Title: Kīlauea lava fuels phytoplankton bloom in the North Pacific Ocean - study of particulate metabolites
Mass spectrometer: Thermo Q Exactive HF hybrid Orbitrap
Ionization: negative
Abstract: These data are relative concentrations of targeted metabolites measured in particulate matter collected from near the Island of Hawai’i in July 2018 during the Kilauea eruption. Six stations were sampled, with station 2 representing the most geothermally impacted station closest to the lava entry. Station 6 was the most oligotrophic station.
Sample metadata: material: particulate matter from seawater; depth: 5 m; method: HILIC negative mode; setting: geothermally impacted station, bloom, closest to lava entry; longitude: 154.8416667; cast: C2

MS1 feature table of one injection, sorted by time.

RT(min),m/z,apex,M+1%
13.98,129.055,5.7e4,-
13.99,88.003,7.5e4,-
14.01,83.024,2.9e5,-
14.01,132.056,2.4e5,-
14.01,91.029,1.5e5,-
14.01,101.060,1.3e5,-
14.02,206.952,3.2e5,-
14.04,60.967,2.0e5,-
14.04,214.833,1.2e5,-
14.04,198.968,8.1e4,-
14.05,114.935,3.8e5,-
14.05,93.033,2.3e5,-
14.05,228.070,7.7e4,-
14.08,98.024,7.7e4,-
14.12,212.835,1.4e5,-
14.12,172.976,9.2e4,-
14.12,348.881,7.9e4,-
14.12,142.916,5.3e4,-
14.13,166.952,7.5e4,-
14.15,61.006,8.4e4,-
14.15,110.933,6.9e4,-
14.16,135.944,3.1e5,-
14.16,227.734,1.3e5,-
14.18,60.869,3.2e5,-
14.18,560.877,1.0e5,-
14.19,61.027,1.9e5,-
14.21,194.906,2.8e5,-
14.21,61.010,1.4e5,-
14.21,99.925,1.3e5,-
14.21,60.974,1.2e5,-
14.22,60.870,3.1e5,-
14.22,61.017,3.0e5,-
14.22,222.930,1.4e5,-
14.22,171.138,9.7e4,-
14.22,85.028,7.6e4,-
14.22,115.003,6.4e4,-
14.24,237.871,8.7e4,-
14.24,234.872,8.0e4,-
14.25,174.941,1.5e5,-
14.27,60.967,1.8e5,-
14.27,118.965,1.8e5,-
14.27,207.953,1.1e5,-
14.27,103.988,1.0e5,-
14.27,130.983,7.9e4,-
14.27,212.018,6.4e4,-
14.29,60.957,1.7e5,-
14.29,160.979,1.3e5,-
14.29,250.923,9.5e4,-
14.29,84.008,8.5e4,-
14.29,164.939,7.5e4,-
14.30,92.959,2.7e5,-
14.30,192.972,1.8e5,-
14.30,109.040,1.2e5,-
14.30,140.965,8.8e4,-
14.30,283.637,8.7e4,-
14.33,133.017,8.4e4,-
14.35,215.074,2.9e5,-
14.35,149.962,1.1e5,-
14.35,176.956,9.5e4,-
14.36,61.010,7.3e4,-
14.38,154.947,8.8e4,-
14.38,216.830,7.4e4,-
14.39,311.897,6.8e4,-
14.41,134.981,3.0e5,-
14.41,367.037,2.6e5,-
14.41,134.960,8.5e4,-
14.41,356.870,5.9e4,-
14.43,133.984,2.4e5,-
14.43,283.630,7.9e4,-
14.44,150.959,1.1e5,-
14.44,112.985,9.9e4,-
14.44,284.268,7.6e4,-
14.46,149.008,1.8e5,-
14.46,105.935,1.0e5,-
14.46,134.894,5.4e4,-
14.47,60.957,2.1e5,-
14.49,94.963,7.9e4,-
14.53,214.081,2.6e5,-
14.55,336.834,3.3e5,-
14.56,283.265,3.8e5,-
14.61,560.876,3.9e5,-
14.67,434.801,3.9e5,-
14.70,226.054,3.7e5,-
14.73,61.027,2.7e5,-
14.74,157.123,3.3e5,-
14.82,60.957,2.3e5,-
14.85,88.003,3.4e5,-
14.87,550.745,1.7e5,-
14.89,213.073,3.4e5,-
14.89,96.908,3.0e5,-
14.89,98.966,2.7e5,-
14.90,60.947,2.1e5,-
14.92,95.975,2.3e5,-
14.92,138.984,1.9e5,-
14.93,194.228,1.7e5,-
14.98,234.870,2.0e5,-
14.98,73.028,2.0e5,-
14.99,352.812,2.6e5,-
14.99,156.996,2.0e5,-
15.01,60.966,1.8e5,-
